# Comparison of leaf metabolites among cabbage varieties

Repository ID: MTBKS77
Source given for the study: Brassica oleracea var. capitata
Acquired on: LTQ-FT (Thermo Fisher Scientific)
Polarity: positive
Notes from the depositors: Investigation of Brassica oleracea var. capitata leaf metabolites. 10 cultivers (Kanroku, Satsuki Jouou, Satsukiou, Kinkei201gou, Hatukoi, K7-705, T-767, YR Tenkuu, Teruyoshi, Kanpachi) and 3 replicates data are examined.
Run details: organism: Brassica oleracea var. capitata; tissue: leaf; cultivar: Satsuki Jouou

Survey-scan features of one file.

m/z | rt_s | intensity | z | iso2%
1120.654 | 2767 | 1.2e4 | - | -
1118.763 | 2767 | 1.1e4 | - | -
709.497 | 2767 | 8.3e3 | - | -
541.281 | 2769 | 3.2e4 | - | -
545.943 | 2769 | 1.4e4 | - | -
249.206 | 2769 | 1.1e4 | - | -
1100.713 | 2770 | 1.2e4 | - | -
811.904 | 2770 | 1.2e4 | - | -
669.449 | 2772 | 1.4e4 | - | -
237.187 | 2772 | 8.9e3 | - | -
309.997 | 2774 | 2.5e4 | - | -
1146.753 | 2774 | 8.4e3 | - | -
811.440 | 2774 | 6.1e3 | - | -
556.173 | 2776 | 2.4e4 | - | -
376.021 | 2776 | 1.3e4 | - | -
1101.633 | 2776 | 1.3e4 | - | -
389.111 | 2776 | 9.7e3 | - | -
540.624 | 2776 | 6.9e3 | - | -
327.271 | 2778 | 3.1e4 | - | -
1119.767 | 2778 | 8.0e3 | - | -
378.018 | 2780 | 1.4e4 | - | -
726.377 | 2780 | 1.1e4 | - | -
1123.535 | 2780 | 1.1e4 | - | -
376.022 | 2782 | 1.6e4 | - | -
338.341 | 2782 | 1.2e4 | - | -
758.497 | 2782 | 1.1e4 | - | -
609.314 | 2782 | 6.9e3 | - | -
308.000 | 2784 | 3.5e4 | - | -
851.548 | 2784 | 1.1e4 | - | -
598.490 | 2784 | 9.2e3 | - | -
519.139 | 2784 | 7.5e3 | - | -
1019.750 | 2786 | 1.0e4 | - | -
376.051 | 2786 | 7.8e3 | - | -
379.046 | 2786 | 7.1e3 | - | -
717.469 | 2786 | 5.3e3 | - | -
480.157 | 2787 | 1.4e4 | - | -
482.324 | 2787 | 1.1e4 | - | -
546.278 | 2789 | 1.3e4 | - | -
726.343 | 2789 | 8.5e3 | - | -
810.341 | 2789 | 7.1e3 | - | -
